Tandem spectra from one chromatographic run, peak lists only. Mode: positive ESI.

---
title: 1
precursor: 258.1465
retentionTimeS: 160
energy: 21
mz: [167.9087]
height: [100]

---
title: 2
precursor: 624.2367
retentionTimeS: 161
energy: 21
mz: [72.9207, 110.0948, 171.8923, 203.0850, 239.0942, 293.3185, 295.1032, 355.0682, 369.1204, 411.9542, 485.0110, 567.2294, 580.2437, 581.8011, 588.3663, 624.2343]
height: [12, 13, 13, 100, 20, 12, 16, 15, 13, 13, 14, 13, 12, 13, 13, 35]

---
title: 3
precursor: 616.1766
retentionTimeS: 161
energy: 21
mz: [110.0586, 117.0911, 174.1646, 191.0310, 234.0598, 360.9440, 616.1765]
height: [5, 7, 5, 5, 5, 4, 100]

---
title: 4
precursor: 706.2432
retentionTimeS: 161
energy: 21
mz: [88.1121, 97.8999, 100.0087, 165.9299, 193.9178, 207.8564, 208.2194, 226.2011, 488.6903]
height: [100, 68, 67, 61, 63, 64, 74, 60, 69]

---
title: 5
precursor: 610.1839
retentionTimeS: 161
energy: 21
mz: [112.0034, 149.0454, 188.0525, 221.0848, 239.0950, 281.0505, 285.0097, 299.0616, 355.0693, 364.0479, 610.1848]
height: [9, 11, 9, 14, 13, 11, 10, 15, 100, 9, 87]

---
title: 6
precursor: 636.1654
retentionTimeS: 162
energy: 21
mz: [74.0425, 114.8632, 130.9805, 216.8046, 271.1466, 272.0725, 320.7114, 518.8045]
height: [85, 73, 83, 100, 80, 77, 81, 90]

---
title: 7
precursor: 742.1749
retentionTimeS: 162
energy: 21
mz: [136.9058, 512.9489, 536.5253, 565.4100]
height: [53, 100, 54, 57]

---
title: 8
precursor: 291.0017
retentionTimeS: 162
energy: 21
mz: [51.9987, 80.9479, 99.1030, 105.8751, 221.1537, 249.1847, 260.9927, 275.8658, 276.9862, 291.0017]
height: [21, 39, 21, 17, 44, 21, 29, 21, 75, 100]

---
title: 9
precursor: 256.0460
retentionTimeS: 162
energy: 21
mz: [80.9479, 88.0756, 194.0093, 256.0459]
height: [13, 14, 53, 100]

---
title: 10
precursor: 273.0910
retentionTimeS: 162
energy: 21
mz: [273.0909, 273.1856, 273.2589]
height: [100, 1, 1]

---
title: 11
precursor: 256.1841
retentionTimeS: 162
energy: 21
mz: [80.9478, 194.0093, 203.0850, 256.1843]
height: [8, 16, 12, 100]

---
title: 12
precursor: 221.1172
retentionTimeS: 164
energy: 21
mz: [59.0422, 161.0959, 203.0850, 221.1173]
height: [5, 12, 27, 100]

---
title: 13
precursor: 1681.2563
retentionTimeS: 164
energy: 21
mz: [155.7106, 184.2182, 184.9190, 192.4946, 196.4476, 222.2244, 223.7961, 279.9370, 355.4727, 423.7947, 473.2705, 922.0703]
height: [90, 100, 77, 79, 91, 80, 80, 94, 99, 81, 82, 89]

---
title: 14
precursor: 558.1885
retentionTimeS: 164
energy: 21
mz: [110.8985, 116.0868, 198.0905, 202.0525, 205.8562, 236.1453, 247.2123, 396.1456, 480.7893]
height: [82, 82, 87, 87, 100, 77, 97, 85, 84]

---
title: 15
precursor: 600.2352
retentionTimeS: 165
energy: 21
mz: [92.0039, 105.0847, 392.2371, 432.2202]
height: [100, 89, 85, 83]

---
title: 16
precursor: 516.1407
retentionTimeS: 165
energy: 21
mz: [66.9435, 113.0218, 203.0851, 227.9265, 274.1546, 298.7366, 399.3413, 409.4907]
height: [16, 18, 100, 16, 17, 16, 16, 15]

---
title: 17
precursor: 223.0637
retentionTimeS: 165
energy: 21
mz: [77.0322, 94.9085, 149.0232, 164.9204, 207.0325, 209.0127, 223.0635]
height: [3, 3, 4, 6, 8, 3, 100]

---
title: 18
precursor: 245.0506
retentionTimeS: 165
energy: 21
mz: [78.0311, 131.9503, 201.0244, 203.0860, 213.0243, 215.0403, 231.0351, 245.0508]
height: [5, 5, 16, 34, 17, 7, 100, 42]

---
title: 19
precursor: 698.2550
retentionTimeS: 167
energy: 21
mz: [76.8897, 174.9289, 198.1093, 198.1897, 203.0851, 207.2098, 221.0845, 239.0947, 295.1038, 299.0631, 540.6529, 625.7336, 698.2549]
height: [15, 16, 15, 16, 100, 18, 33, 26, 30, 20, 16, 15, 85]

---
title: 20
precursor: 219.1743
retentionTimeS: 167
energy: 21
mz: [108.1316, 169.9252, 184.7859, 203.0853, 219.1741]
height: [3, 5, 4, 25, 100]

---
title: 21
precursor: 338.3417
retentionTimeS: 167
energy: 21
mz: [55.9693, 71.8826, 234.0038, 252.1383, 255.2292, 268.8401, 338.3418]
height: [9, 9, 9, 11, 9, 10, 100]

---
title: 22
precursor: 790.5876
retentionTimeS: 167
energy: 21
mz: [130.1667, 220.8473, 251.8058, 280.0528, 337.0811, 375.7398, 469.5653, 527.8144, 561.5331, 790.5890]
height: [15, 17, 17, 15, 18, 16, 19, 16, 17, 100]

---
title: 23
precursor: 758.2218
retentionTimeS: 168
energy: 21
mz: [149.0448, 172.1989, 203.0853, 219.0960, 221.0845, 225.0429, 239.0947, 281.0513, 299.0612, 341.0177, 355.0697, 359.0284, 415.0364, 429.0889, 503.1070, 600.4249, 758.2213]
height: [7, 2, 12, 2, 5, 3, 7, 14, 22, 5, 8, 10, 10, 14, 9, 2, 100]

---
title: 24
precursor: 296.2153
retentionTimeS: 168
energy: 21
mz: [54.9033, 62.0080, 125.1074, 138.1727, 151.8180, 203.0859, 207.1857, 250.1552, 285.2063, 296.2156]
height: [5, 5, 16, 6, 6, 31, 40, 5, 6, 100]

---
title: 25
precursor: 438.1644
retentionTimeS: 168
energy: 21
mz: [52.7875, 58.3204, 73.3813, 110.6422, 137.9841, 146.2356, 167.6046, 188.7598, 202.7913, 203.0851]
height: [19, 18, 18, 20, 22, 17, 20, 19, 19, 100]

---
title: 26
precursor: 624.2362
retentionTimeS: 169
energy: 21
mz: [80.9481, 87.1004, 185.1428, 202.0779, 225.0430, 229.2255, 239.0949, 275.9122, 295.1030, 607.2113, 624.2365]
height: [17, 15, 14, 100, 29, 14, 28, 13, 29, 15, 48]

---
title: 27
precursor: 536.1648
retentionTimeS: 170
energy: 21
mz: [67.9588, 124.8915, 141.0832, 202.0773, 203.0813, 283.1498, 299.0612, 366.1971, 415.0351, 536.1651]
height: [12, 12, 12, 100, 20, 12, 19, 14, 18, 52]

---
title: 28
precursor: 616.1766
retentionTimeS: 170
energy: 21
mz: [66.0294, 104.0489, 187.9959, 202.0781, 211.9624, 288.2987, 288.3183, 339.0118, 344.6857, 365.2816, 563.1422, 616.1769]
height: [5, 4, 4, 31, 4, 5, 5, 5, 5, 4, 5, 100]

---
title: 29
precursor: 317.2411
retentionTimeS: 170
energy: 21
mz: [155.1693, 203.0860, 240.7962, 263.8377, 299.1618]
height: [61, 100, 64, 73, 82]

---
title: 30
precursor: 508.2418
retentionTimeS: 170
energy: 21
mz: [53.9306, 174.0489, 202.0775, 270.0824, 273.9805]
height: [14, 17, 100, 15, 16]

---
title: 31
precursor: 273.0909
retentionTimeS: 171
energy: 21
mz: [273.0909, 273.1667, 273.1855]
height: [100, 1, 1]

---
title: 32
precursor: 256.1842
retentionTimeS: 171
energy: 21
mz: [88.0758, 194.0093, 202.0776, 256.1842]
height: [4, 14, 11, 100]

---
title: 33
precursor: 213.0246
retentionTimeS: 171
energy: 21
mz: [86.9281, 158.0269, 180.8859, 181.1588, 183.0139, 187.0086, 201.0244, 202.0776, 213.0249]
height: [5, 5, 5, 6, 16, 6, 100, 35, 14]

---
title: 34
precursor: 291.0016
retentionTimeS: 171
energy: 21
mz: [80.9478, 159.1492, 159.1591, 194.8750, 202.0779, 203.0836, 221.1536, 276.9855, 291.0008]
height: [27, 15, 15, 13, 100, 21, 21, 42, 88]

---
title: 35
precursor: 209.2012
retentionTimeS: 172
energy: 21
mz: [47.0651, 48.8995, 54.0643, 95.0856, 125.0965, 133.0349, 149.0236, 153.1275, 167.1427, 191.1066, 191.1794, 209.2016]
height: [2, 2, 2, 7, 5, 3, 3, 6, 2, 4, 5, 100]

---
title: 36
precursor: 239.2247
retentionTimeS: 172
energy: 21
mz: [68.9764, 73.0204, 77.0164, 102.1277, 108.0836, 124.0637, 129.8413, 142.9214, 143.8995, 204.7888, 225.0428]
height: [8, 8, 7, 100, 7, 7, 7, 8, 8, 7, 14]

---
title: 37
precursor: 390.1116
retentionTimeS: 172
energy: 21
mz: [149.0226, 268.0978, 291.0026, 292.0028, 305.0169, 306.0187, 390.1125]
height: [20, 28, 20, 59, 43, 100, 99]

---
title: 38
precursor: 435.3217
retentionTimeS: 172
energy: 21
mz: [62.9727, 83.0352, 100.0195, 164.8841, 210.8636, 318.9428]
height: [59, 71, 72, 64, 63, 100]

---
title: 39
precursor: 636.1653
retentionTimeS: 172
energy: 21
mz: [77.8324, 155.4833, 159.7971, 161.4744, 190.5641, 221.7644, 304.5012, 338.6003, 563.8102]
height: [73, 72, 69, 74, 73, 100, 74, 80, 83]

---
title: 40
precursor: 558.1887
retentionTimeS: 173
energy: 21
mz: [59.0224, 59.0692, 63.9308, 84.8706, 92.0235, 96.9555, 165.1969, 295.0060, 552.9711]
height: [85, 81, 91, 78, 84, 85, 92, 78, 100]

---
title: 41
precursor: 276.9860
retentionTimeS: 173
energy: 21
mz: [106.1226, 151.9199, 221.1171, 262.9713, 276.9867]
height: [26, 25, 53, 50, 100]

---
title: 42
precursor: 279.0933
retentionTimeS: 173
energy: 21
mz: [80.9480, 90.0914, 149.0232, 167.0340, 197.1485, 251.0706, 279.0930]
height: [9, 9, 100, 26, 8, 10, 52]

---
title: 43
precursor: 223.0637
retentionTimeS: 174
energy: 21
mz: [117.8691, 137.8240, 141.8149, 207.0334, 223.0637]
height: [4, 3, 3, 6, 100]

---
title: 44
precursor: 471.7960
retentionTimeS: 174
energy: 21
mz: [73.9571, 130.8246, 135.1701, 161.9444, 203.0854, 289.7179, 325.0091, 341.6576]
height: [11, 11, 11, 12, 100, 12, 12, 12]

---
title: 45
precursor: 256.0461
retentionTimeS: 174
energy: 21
mz: [88.0757, 194.0094, 256.0460]
height: [21, 90, 100]

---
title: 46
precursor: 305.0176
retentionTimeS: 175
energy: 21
mz: [83.1005, 153.8291, 157.9207, 189.9217, 291.0014, 305.0170]
height: [16, 19, 16, 17, 100, 82]

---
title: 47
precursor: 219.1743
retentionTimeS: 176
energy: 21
mz: [127.0609, 149.0595, 201.1649, 208.2457, 219.1743]
height: [4, 5, 6, 5, 100]

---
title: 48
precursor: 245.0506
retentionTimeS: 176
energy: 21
mz: [167.9386, 201.0240, 213.0248, 221.2762, 231.0348, 245.0506]
height: [11, 20, 23, 11, 100, 35]

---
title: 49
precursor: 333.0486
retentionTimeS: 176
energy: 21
mz: [110.9951, 158.1726, 310.9153, 333.0489]
height: [28, 25, 36, 100]

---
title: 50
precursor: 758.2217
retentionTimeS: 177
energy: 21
mz: [149.0450, 167.0555, 221.0845, 225.0433, 239.0952, 281.0515, 299.0618, 341.0181, 355.0689, 356.1270, 359.0284, 415.0364, 429.0884, 444.6851, 503.1066, 629.3884, 758.2220]
height: [9, 7, 5, 4, 7, 15, 24, 6, 11, 2, 9, 14, 14, 2, 10, 2, 100]

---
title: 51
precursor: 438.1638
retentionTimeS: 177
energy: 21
mz: [82.9447, 102.0695, 105.8928, 128.0037, 280.8252, 345.7822, 435.3820]
height: [82, 97, 82, 82, 85, 93, 100]

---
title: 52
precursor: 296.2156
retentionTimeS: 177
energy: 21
mz: [67.9779, 69.9335, 75.0979, 93.0807, 125.1074, 183.7814, 189.2350, 203.0854, 207.1859, 296.2154]
height: [7, 7, 6, 6, 27, 7, 6, 34, 31, 100]

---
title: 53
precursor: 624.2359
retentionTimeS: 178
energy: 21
mz: [221.0845, 225.0428, 227.2486, 239.0956, 295.1029, 369.1240, 560.4413, 624.2358]
height: [56, 53, 28, 36, 34, 33, 29, 100]

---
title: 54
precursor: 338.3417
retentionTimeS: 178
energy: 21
mz: [56.0473, 56.9492, 100.1143, 111.0472, 203.0852, 256.2625, 275.2008, 311.1293, 338.3421]
height: [11, 10, 12, 12, 80, 12, 12, 12, 100]

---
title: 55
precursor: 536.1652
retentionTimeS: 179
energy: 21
mz: [80.9479, 142.1746, 164.1946, 200.9724, 203.0854, 253.8974, 281.0504, 299.0616, 536.1647]
height: [25, 14, 12, 11, 100, 12, 21, 23, 25]

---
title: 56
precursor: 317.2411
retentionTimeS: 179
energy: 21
mz: [66.0799, 102.1279, 147.1386, 265.0462]
height: [65, 100, 51, 63]

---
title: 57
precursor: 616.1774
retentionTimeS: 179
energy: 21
mz: [104.0112, 109.0542, 616.1768]
height: [4, 5, 100]

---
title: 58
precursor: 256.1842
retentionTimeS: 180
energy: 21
mz: [102.0913, 194.0092, 256.1843]
height: [4, 14, 100]

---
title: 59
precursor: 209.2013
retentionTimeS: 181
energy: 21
mz: [58.9605, 98.8724, 149.0234, 153.1278, 203.0851, 209.2015]
height: [2, 2, 3, 3, 13, 100]

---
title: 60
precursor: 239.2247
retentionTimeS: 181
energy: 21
mz: [87.9747, 89.0598, 102.1277, 133.0641]
height: [7, 12, 100, 10]

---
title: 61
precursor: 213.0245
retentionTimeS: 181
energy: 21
mz: [59.9979, 155.0276, 183.0141, 201.0240]
height: [10, 10, 13, 100]

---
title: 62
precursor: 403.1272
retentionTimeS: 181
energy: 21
mz: [55.0290, 80.9481, 83.9659, 125.8580, 140.9274, 156.8493, 276.9865, 294.9965, 403.1266]
height: [28, 35, 29, 27, 32, 26, 100, 36, 63]

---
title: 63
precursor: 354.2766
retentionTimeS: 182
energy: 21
mz: [57.8719, 59.3124, 67.1161, 80.9476, 88.5415, 96.3498, 116.1603, 118.6121, 120.5058, 220.3015]
height: [63, 76, 59, 100, 66, 66, 63, 71, 56, 68]

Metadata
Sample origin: Homo sapiens; human cytomegalovirus
Mass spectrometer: Thermo Orbitrap Exploris 240
Method: positive mode, reversed phase C18
Strain: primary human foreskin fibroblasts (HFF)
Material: cultured primary fibroblast cells
Treatment: HCMV infection with vehicle (water)
Time: 72 hours post infection
Sample: chromatography: Reversed phase; Phenomenex Kinetex C18 (100 x 2.1mm,2.6um)
Study: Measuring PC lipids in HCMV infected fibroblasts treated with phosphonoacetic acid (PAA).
